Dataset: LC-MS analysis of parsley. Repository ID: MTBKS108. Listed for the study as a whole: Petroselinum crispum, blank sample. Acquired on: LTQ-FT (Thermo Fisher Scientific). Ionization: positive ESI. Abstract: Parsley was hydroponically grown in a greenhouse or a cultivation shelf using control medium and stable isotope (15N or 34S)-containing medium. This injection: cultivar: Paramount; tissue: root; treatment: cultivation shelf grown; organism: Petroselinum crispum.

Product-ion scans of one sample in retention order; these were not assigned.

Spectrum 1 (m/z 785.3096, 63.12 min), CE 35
{picco 327.262: 65; picco 328.208: 64; picco 329.241: 55; picco 456.520: 33; picco 457.333: 47; picco 511.296: 35; picco 552.399: 33; picco 562.374: 23; picco 579.633: 22; picco 580.361: 85; picco 581.431: 65; picco 585.318: 26; picco 586.343: 54; picco 636.485: 41; picco 637.375: 175; picco 638.417: 132; picco 653.791: 80; picco 654.565: 170; picco 655.437: 1000; picco 656.493: 567; picco 709.430: 43; picco 710.484: 23; picco 766.559: 55; picco 767.490: 21}

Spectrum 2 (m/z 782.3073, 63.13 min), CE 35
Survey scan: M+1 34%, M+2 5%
{picco 327.215: 75; picco 455.248: 44; picco 509.375: 25; picco 560.459: 38; picco 578.284: 98; picco 584.201: 33; picco 635.363: 176; picco 653.432: 1000; picco 707.371: 41; picco 764.408: 25}

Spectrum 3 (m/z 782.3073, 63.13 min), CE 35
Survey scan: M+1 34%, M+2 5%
{picco 327.264: 110; picco 328.341: 22; picco 455.327: 60; picco 509.365: 29; picco 560.322: 31; picco 578.289: 86; picco 584.269: 48; picco 635.352: 183; picco 636.414: 53; picco 653.389: 1000; picco 654.402: 267; picco 707.354: 38; picco 764.420: 29}

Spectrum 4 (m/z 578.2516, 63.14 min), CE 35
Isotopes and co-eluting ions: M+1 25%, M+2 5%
{picco 177.019: 145; picco 189.080: 28; picco 228.158: 36; picco 274.144: 122; picco 285.145: 569; picco 286.146: 158; picco 287.157: 306; picco 288.306: 140; picco 294.158: 30; picco 303.198: 50; picco 310.270: 56; picco 314.347: 86; picco 328.187: 60; picco 329.225: 45; picco 330.207: 37; picco 331.371: 47; picco 346.218: 39; picco 382.413: 36; picco 398.361: 60; picco 413.291: 500; picco 414.300: 212; picco 416.248: 201; picco 417.295: 47; picco 431.272: 332; picco 432.267: 114; picco 449.083: 214; picco 450.139: 110; picco 485.305: 238; picco 486.355: 103; picco 503.205: 89; picco 516.290: 71; picco 517.327: 36; picco 542.251: 28; picco 543.476: 45; picco 560.298: 1000; picco 561.319: 405}

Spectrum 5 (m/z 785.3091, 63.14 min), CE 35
{picco 327.286: 77; picco 328.188: 67; picco 329.173: 76; picco 330.205: 27; picco 456.438: 28; picco 457.392: 63; picco 510.484: 20; picco 511.360: 29; picco 563.449: 44; picco 579.723: 29; picco 580.485: 91; picco 581.456: 72; picco 586.377: 85; picco 587.404: 26; picco 636.455: 48; picco 637.409: 162; picco 638.418: 173; picco 653.597: 86; picco 654.543: 217; picco 655.436: 1000; picco 656.462: 979; picco 709.242: 23; picco 710.350: 37; picco 766.380: 53; picco 767.437: 44}

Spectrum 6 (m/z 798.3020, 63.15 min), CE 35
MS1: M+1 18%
{picco 271.140: 46; picco 491.304: 24; picco 519.437: 25; picco 548.676: 29; picco 575.756: 41; picco 576.447: 180; picco 593.227: 34; picco 594.242: 83; picco 633.443: 35; picco 651.323: 1000; picco 652.229: 23; picco 667.337: 40; picco 668.593: 336; picco 669.458: 453; picco 705.338: 37; picco 723.358: 114; picco 762.370: 22; picco 779.259: 29; picco 780.388: 184}

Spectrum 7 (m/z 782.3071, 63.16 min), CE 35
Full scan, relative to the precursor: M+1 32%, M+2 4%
{picco 327.226: 110; picco 328.289: 29; picco 455.336: 65; picco 509.391: 31; picco 560.425: 35; picco 578.293: 91; picco 579.444: 41; picco 584.270: 44; picco 635.398: 165; picco 636.368: 77; picco 653.397: 1000; picco 654.385: 421; picco 707.299: 37; picco 764.403: 32; picco 765.458: 20}

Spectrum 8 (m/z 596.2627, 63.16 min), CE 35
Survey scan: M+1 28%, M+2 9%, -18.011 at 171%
{picco 435.232: 138; picco 449.306: 41; picco 467.234: 222; picco 489.299: 32; picco 521.295: 38; picco 564.234: 1000; picco 577.325: 28; picco 578.342: 60}

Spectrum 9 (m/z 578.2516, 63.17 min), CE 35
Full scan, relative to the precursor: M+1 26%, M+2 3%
{picco 177.059: 77; picco 199.037: 23; picco 240.207: 24; picco 274.055: 123; picco 285.130: 505; picco 286.223: 106; picco 287.232: 254; picco 288.190: 90; picco 300.242: 27; picco 304.158: 29; picco 310.290: 29; picco 314.312: 32; picco 328.241: 67; picco 330.356: 32; picco 331.269: 35; picco 346.146: 27; picco 382.374: 25; picco 398.307: 36; picco 402.471: 28; picco 413.295: 523; picco 414.353: 167; picco 416.297: 169; picco 417.329: 46; picco 431.272: 335; picco 432.364: 104; picco 449.075: 220; picco 450.227: 74; picco 485.334: 194; picco 486.379: 78; picco 503.242: 59; picco 504.291: 25; picco 516.451: 49; picco 542.258: 43; picco 543.402: 25; picco 560.320: 1000; picco 561.356: 302}

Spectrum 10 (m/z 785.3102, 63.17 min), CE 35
{picco 327.184: 65; picco 328.289: 52; picco 329.281: 59; picco 330.172: 24; picco 456.286: 20; picco 457.385: 42; picco 458.387: 28; picco 511.363: 29; picco 562.374: 50; picco 563.393: 42; picco 579.488: 37; picco 580.299: 81; picco 581.284: 78; picco 586.274: 48; picco 587.295: 27; picco 636.320: 45; picco 637.386: 168; picco 638.416: 199; picco 653.312: 40; picco 654.502: 216; picco 655.411: 851; picco 656.422: 1000; picco 709.219: 38; picco 710.331: 44; picco 766.554: 30; picco 767.578: 38}

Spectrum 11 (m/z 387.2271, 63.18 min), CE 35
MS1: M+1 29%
{picco 129.986: 77; picco 157.121: 38; picco 175.113: 28; picco 192.069: 51; picco 196.131: 31; picco 209.132: 69; picco 215.101: 215; picco 225.075: 355; picco 241.216: 126; picco 243.104: 22; picco 249.107: 58; picco 256.201: 34; picco 258.147: 442; picco 259.177: 43; picco 260.256: 117; picco 284.265: 26; picco 324.325: 65; picco 341.271: 59; picco 342.319: 70; picco 343.303: 120; picco 345.269: 23; picco 352.240: 111; picco 359.321: 171; picco 369.146: 348; picco 370.355: 1000}

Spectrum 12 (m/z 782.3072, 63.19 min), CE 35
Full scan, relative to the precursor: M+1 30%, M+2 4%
{picco 327.218: 111; picco 328.262: 29; picco 455.251: 70; picco 456.367: 22; picco 509.357: 43; picco 560.402: 34; picco 578.305: 91; picco 579.414: 42; picco 584.302: 50; picco 635.343: 167; picco 636.342: 86; picco 653.386: 1000; picco 654.437: 479; picco 707.313: 47; picco 764.364: 27}

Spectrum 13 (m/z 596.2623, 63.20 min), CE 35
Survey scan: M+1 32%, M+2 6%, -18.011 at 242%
{picco 435.220: 91; picco 449.328: 58; picco 467.313: 188; picco 489.341: 27; picco 521.334: 46; picco 564.224: 1000; picco 577.335: 22; picco 578.363: 51}

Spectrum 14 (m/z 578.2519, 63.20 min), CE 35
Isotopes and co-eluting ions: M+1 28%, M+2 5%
{picco 177.139: 36; picco 199.161: 23; picco 228.086: 35; picco 274.097: 141; picco 285.141: 533; picco 286.257: 113; picco 287.218: 265; picco 288.239: 64; picco 294.205: 39; picco 303.162: 24; picco 304.165: 41; picco 310.222: 43; picco 311.317: 25; picco 314.135: 30; picco 328.240: 88; picco 329.128: 25; picco 330.215: 39; picco 398.297: 41; picco 413.271: 536; picco 414.307: 161; picco 415.740: 27; picco 416.350: 148; picco 417.315: 44; picco 431.247: 329; picco 432.323: 104; picco 449.066: 219; picco 450.234: 74; picco 485.297: 231; picco 486.426: 72; picco 503.269: 64; picco 514.382: 24; picco 516.410: 68; picco 517.478: 27; picco 542.254: 45; picco 560.320: 1000; picco 561.386: 258}

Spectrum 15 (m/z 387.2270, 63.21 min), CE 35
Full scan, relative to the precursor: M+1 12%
{picco 130.020: 84; picco 157.118: 22; picco 171.061: 22; picco 175.136: 26; picco 192.073: 39; picco 196.033: 24; picco 209.033: 87; picco 213.244: 30; picco 215.124: 289; picco 225.137: 438; picco 231.043: 25; picco 241.156: 115; picco 243.234: 30; picco 249.140: 67; picco 257.183: 52; picco 258.220: 478; picco 259.209: 42; picco 260.264: 120; picco 324.353: 57; picco 341.232: 59; picco 342.293: 83; picco 343.393: 101; picco 352.349: 95; picco 359.298: 194; picco 369.271: 324; picco 370.302: 1000}

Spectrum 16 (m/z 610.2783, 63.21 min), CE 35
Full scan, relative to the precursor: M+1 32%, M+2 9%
{picco 174.076: 62; picco 178.985: 74; picco 211.050: 30; picco 214.991: 48; picco 227.147: 21; picco 241.282: 58; picco 272.236: 52; picco 273.178: 305; picco 275.276: 171; picco 291.286: 34; picco 298.310: 42; picco 316.277: 102; picco 318.195: 138; picco 334.186: 23; picco 352.205: 32; picco 373.229: 43; picco 391.272: 23; picco 401.292: 457; picco 413.189: 26; picco 419.335: 557; picco 430.325: 52; picco 437.112: 33; picco 448.314: 63; picco 462.354: 95; picco 463.340: 141; picco 480.165: 29; picco 481.266: 29; picco 517.383: 67; picco 535.390: 69; picco 548.419: 60; picco 566.511: 24; picco 574.397: 64; picco 578.165: 22; picco 591.565: 114; picco 592.348: 1000}

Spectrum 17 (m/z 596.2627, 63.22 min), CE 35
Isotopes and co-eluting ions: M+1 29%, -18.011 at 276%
{picco 435.309: 95; picco 449.276: 40; picco 467.295: 210; picco 489.279: 22; picco 521.346: 38; picco 564.186: 1000; picco 577.511: 28; picco 578.418: 41}

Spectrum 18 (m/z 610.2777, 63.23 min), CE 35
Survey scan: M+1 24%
{picco 174.096: 69; picco 178.888: 78; picco 215.056: 71; picco 230.056: 22; picco 241.197: 70; picco 245.023: 40; picco 272.176: 78; picco 273.165: 223; picco 274.333: 39; picco 275.168: 217; picco 298.173: 36; picco 300.142: 37; picco 316.229: 130; picco 317.187: 29; picco 318.213: 119; picco 334.265: 43; picco 352.304: 27; picco 373.375: 46; picco 391.360: 27; picco 401.323: 408; picco 413.467: 25; picco 419.379: 478; picco 430.275: 25; picco 437.321: 21; picco 448.470: 71; picco 461.263: 21; picco 462.312: 39; picco 463.463: 108; picco 481.239: 27; picco 517.482: 65; picco 534.347: 30; picco 535.613: 59; picco 548.397: 22; picco 564.455: 31; picco 574.323: 61; picco 592.327: 1000}

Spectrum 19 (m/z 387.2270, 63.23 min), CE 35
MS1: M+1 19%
{picco 130.095: 91; picco 147.099: 22; picco 157.016: 31; picco 171.033: 24; picco 180.067: 20; picco 192.138: 32; picco 196.003: 27; picco 209.081: 84; picco 215.138: 242; picco 225.142: 379; picco 230.281: 25; picco 241.074: 163; picco 243.307: 22; picco 249.073: 75; picco 256.140: 22; picco 257.169: 48; picco 258.202: 458; picco 259.172: 43; picco 260.255: 121; picco 276.309: 21; picco 323.152: 21; picco 324.269: 67; picco 326.319: 22; picco 341.239: 43; picco 342.260: 72; picco 343.320: 106; picco 352.269: 119; picco 359.353: 250; picco 369.216: 330; picco 370.287: 1000}

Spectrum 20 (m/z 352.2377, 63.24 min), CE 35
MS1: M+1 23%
{picco 202.114: 71; picco 214.097: 116; picco 240.105: 23; picco 242.131: 44; picco 270.287: 22; picco 272.187: 1000; picco 284.339: 60; picco 334.345: 121}

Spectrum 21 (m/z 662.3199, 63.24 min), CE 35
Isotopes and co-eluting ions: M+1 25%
{picco 355.396: 381; picco 387.251: 33; picco 515.454: 85; picco 533.282: 1000; picco 587.434: 146; picco 618.414: 42; picco 644.457: 68}

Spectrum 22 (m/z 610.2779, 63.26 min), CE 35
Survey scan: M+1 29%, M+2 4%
{picco 174.062: 108; picco 179.106: 104; picco 211.123: 27; picco 215.023: 58; picco 228.286: 23; picco 241.179: 88; picco 245.110: 23; picco 259.230: 21; picco 272.128: 81; picco 273.103: 262; picco 275.311: 206; picco 277.100: 43; picco 288.297: 30; picco 293.351: 21; picco 300.297: 40; picco 316.251: 156; picco 318.261: 180; picco 327.273: 22; picco 352.111: 54; picco 355.232: 24; picco 373.363: 106; picco 401.279: 536; picco 402.254: 28; picco 413.274: 38; picco 414.190: 26; picco 419.306: 605; picco 448.181: 66; picco 463.411: 77; picco 481.176: 36; picco 517.375: 78; picco 535.410: 57; picco 548.292: 22; picco 564.340: 42; picco 574.288: 85; picco 591.825: 134; picco 592.458: 1000}

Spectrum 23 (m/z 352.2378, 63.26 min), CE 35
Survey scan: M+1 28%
{picco 202.130: 73; picco 214.115: 122; picco 240.059: 21; picco 242.147: 43; picco 272.244: 1000; picco 284.246: 59; picco 334.239: 124}

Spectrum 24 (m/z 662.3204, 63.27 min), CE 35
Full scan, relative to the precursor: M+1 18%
{picco 355.330: 394; picco 387.193: 36; picco 515.379: 98; picco 533.289: 1000; picco 587.479: 177; picco 618.397: 33; picco 643.815: 23; picco 644.533: 50}

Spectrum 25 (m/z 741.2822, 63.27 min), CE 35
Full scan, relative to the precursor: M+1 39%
{picco 594.353: 1000; picco 595.257: 22; picco 612.272: 417; picco 723.400: 46}

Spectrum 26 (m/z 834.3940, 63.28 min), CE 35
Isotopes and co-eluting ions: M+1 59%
{picco 276.161: 39; picco 330.153: 97; picco 345.258: 42; picco 474.458: 30; picco 559.491: 83; picco 686.827: 24; picco 705.433: 1000; picco 816.403: 90}

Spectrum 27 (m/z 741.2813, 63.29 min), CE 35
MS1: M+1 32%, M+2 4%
{picco 594.331: 1000; picco 595.434: 24; picco 612.274: 373; picco 722.505: 23; picco 723.467: 63}

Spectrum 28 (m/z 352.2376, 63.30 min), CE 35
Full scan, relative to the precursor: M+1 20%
{picco 202.106: 87; picco 214.076: 125; picco 242.120: 51; picco 270.298: 31; picco 272.234: 1000; picco 284.223: 65; picco 334.241: 119}

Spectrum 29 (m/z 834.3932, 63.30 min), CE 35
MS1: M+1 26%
{picco 276.132: 69; picco 330.106: 117; picco 345.193: 47; picco 359.150: 33; picco 559.492: 119; picco 672.496: 25; picco 687.254: 24; picco 688.326: 31; picco 705.408: 1000; picco 816.530: 75}

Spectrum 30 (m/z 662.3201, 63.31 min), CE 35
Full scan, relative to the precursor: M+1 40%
{picco 355.379: 417; picco 387.186: 49; picco 515.348: 83; picco 533.313: 1000; picco 587.401: 172; picco 618.300: 22; picco 644.363: 46}

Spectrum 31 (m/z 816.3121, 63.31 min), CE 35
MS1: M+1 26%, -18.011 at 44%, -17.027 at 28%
{picco 419.327: 46; picco 511.404: 56; picco 576.245: 26; picco 584.374: 29; picco 594.327: 71; picco 595.314: 25; picco 612.352: 277; picco 651.447: 134; picco 669.340: 329; picco 670.347: 30; picco 687.345: 1000; picco 723.403: 38; picco 741.304: 156; picco 798.381: 72}

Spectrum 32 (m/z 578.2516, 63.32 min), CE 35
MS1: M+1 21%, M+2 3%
{picco 189.073: 26; picco 199.130: 21; picco 228.118: 44; picco 234.290: 20; picco 240.236: 27; picco 274.109: 140; picco 285.152: 626; picco 287.167: 331; picco 294.221: 40; picco 300.208: 29; picco 303.316: 20; picco 304.274: 22; picco 310.313: 66; picco 328.257: 115; picco 329.309: 22; picco 330.364: 33; picco 346.216: 24; picco 362.376: 23; picco 370.306: 25; picco 382.370: 30; picco 398.291: 58; picco 413.269: 654; picco 414.287: 75; picco 416.318: 174; picco 431.257: 409; picco 448.487: 35; picco 449.170: 219; picco 457.161: 23; picco 485.272: 306; picco 503.286: 106; picco 514.406: 24; picco 516.520: 77; picco 542.392: 43; picco 559.698: 169; picco 560.376: 1000}

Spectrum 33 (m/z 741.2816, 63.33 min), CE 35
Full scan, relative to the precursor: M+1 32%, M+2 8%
{picco 594.372: 1000; picco 595.331: 456; picco 612.298: 398; picco 613.299: 149; picco 723.324: 54; picco 724.482: 39}

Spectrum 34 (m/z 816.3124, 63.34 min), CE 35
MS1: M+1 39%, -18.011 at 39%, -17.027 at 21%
{picco 419.324: 52; picco 511.393: 43; picco 576.310: 21; picco 584.437: 34; picco 594.265: 75; picco 612.277: 355; picco 651.282: 144; picco 669.323: 317; picco 670.374: 23; picco 687.324: 1000; picco 723.349: 54; picco 741.356: 157; picco 798.308: 69}

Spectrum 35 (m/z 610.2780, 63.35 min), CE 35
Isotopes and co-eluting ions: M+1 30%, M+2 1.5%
{picco 174.102: 97; picco 179.050: 97; picco 211.099: 34; picco 215.063: 58; picco 241.167: 77; picco 245.198: 34; picco 257.171: 27; picco 271.998: 75; picco 273.142: 234; picco 274.230: 70; picco 275.167: 246; picco 291.188: 29; picco 298.299: 43; picco 299.354: 26; picco 300.238: 52; picco 316.240: 131; picco 317.206: 39; picco 318.173: 137; picco 335.278: 30; picco 373.290: 30; picco 401.226: 487; picco 402.315: 83; picco 419.285: 584; picco 420.357: 132; picco 430.376: 59; picco 437.202: 45; picco 448.337: 74; picco 463.295: 87; picco 517.275: 77; picco 535.276: 60; picco 548.379: 38; picco 564.411: 38; picco 574.313: 57; picco 592.331: 1000; picco 593.360: 313; picco 594.452: 24}

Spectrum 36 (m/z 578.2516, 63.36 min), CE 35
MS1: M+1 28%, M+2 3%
{picco 180.967: 22; picco 189.141: 26; picco 228.113: 40; picco 240.284: 21; picco 273.694: 23; picco 274.296: 98; picco 285.184: 647; picco 287.197: 362; picco 291.763: 21; picco 300.249: 41; picco 303.297: 28; picco 304.236: 35; picco 310.246: 66; picco 328.223: 122; picco 329.264: 27; picco 330.345: 61; picco 346.112: 39; picco 370.237: 28; picco 372.269: 24; picco 382.200: 40; picco 394.368: 24; picco 398.337: 58; picco 413.272: 716; picco 414.311: 81; picco 416.261: 187; picco 431.276: 474; picco 448.677: 64; picco 449.302: 149; picco 485.369: 314; picco 503.249: 96; picco 514.340: 31; picco 516.364: 85; picco 541.604: 24; picco 542.357: 45; picco 559.681: 308; picco 560.353: 1000}

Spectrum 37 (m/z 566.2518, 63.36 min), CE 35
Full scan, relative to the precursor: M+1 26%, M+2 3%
{picco 162.006: 24; picco 178.979: 69; picco 215.017: 34; picco 233.066: 40; picco 241.183: 29; picco 259.149: 29; picco 273.109: 76; picco 274.122: 91; picco 275.161: 94; picco 276.288: 22; picco 291.124: 35; picco 292.171: 23; picco 293.250: 193; picco 294.266: 49; picco 308.235: 23; picco 316.204: 104; picco 317.210: 30; picco 388.376: 34; picco 401.306: 175; picco 402.258: 66; picco 404.232: 171; picco 405.373: 23; picco 419.259: 315; picco 420.299: 130; picco 437.214: 157; picco 438.217: 26; picco 473.323: 117; picco 474.364: 34; picco 491.367: 89; picco 492.354: 22; picco 502.495: 28; picco 504.364: 27; picco 520.347: 25; picco 530.337: 22; picco 548.305: 1000; picco 549.310: 299}

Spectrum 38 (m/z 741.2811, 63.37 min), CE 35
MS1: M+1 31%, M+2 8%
{picco 594.382: 1000; picco 595.308: 652; picco 596.320: 28; picco 612.308: 386; picco 613.291: 211; picco 723.353: 53; picco 724.369: 45}

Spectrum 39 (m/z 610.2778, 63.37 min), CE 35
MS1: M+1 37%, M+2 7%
{picco 174.098: 111; picco 178.978: 117; picco 215.129: 86; picco 241.126: 110; picco 272.231: 72; picco 273.150: 262; picco 274.287: 79; picco 275.273: 234; picco 276.237: 40; picco 298.222: 53; picco 300.148: 37; picco 316.331: 136; picco 317.282: 64; picco 318.218: 202; picco 335.336: 34; picco 352.245: 38; picco 373.264: 74; picco 400.689: 35; picco 401.334: 414; picco 402.391: 139; picco 419.254: 713; picco 420.306: 110; picco 436.807: 39; picco 448.300: 62; picco 455.798: 28; picco 456.425: 51; picco 463.326: 88; picco 464.297: 51; picco 481.179: 39; picco 517.347: 54; picco 535.387: 57; picco 548.505: 35; picco 574.296: 87; picco 575.412: 42; picco 592.320: 1000; picco 593.415: 451}

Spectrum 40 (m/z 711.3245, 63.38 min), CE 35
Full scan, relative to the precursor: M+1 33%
{picco 215.091: 114; picco 233.208: 86; picco 242.924: 70; picco 259.208: 857; picco 274.261: 141; picco 288.142: 78; picco 290.147: 130; picco 306.007: 89; picco 308.105: 319; picco 316.292: 54; picco 340.266: 237; picco 342.312: 126; picco 370.234: 60; picco 386.387: 292; picco 388.357: 250; picco 403.912: 112; picco 419.354: 544; picco 435.289: 112; picco 437.251: 359; picco 455.228: 160; picco 491.377: 106; picco 509.415: 65; picco 548.406: 90; picco 564.539: 105; picco 566.247: 381; picco 581.606: 80; picco 582.455: 89; picco 584.235: 1000; picco 635.593: 80; picco 636.372: 103; picco 647.408: 102; picco 649.507: 95; picco 665.550: 123; picco 681.511: 67; picco 692.105: 57; picco 693.270: 692}
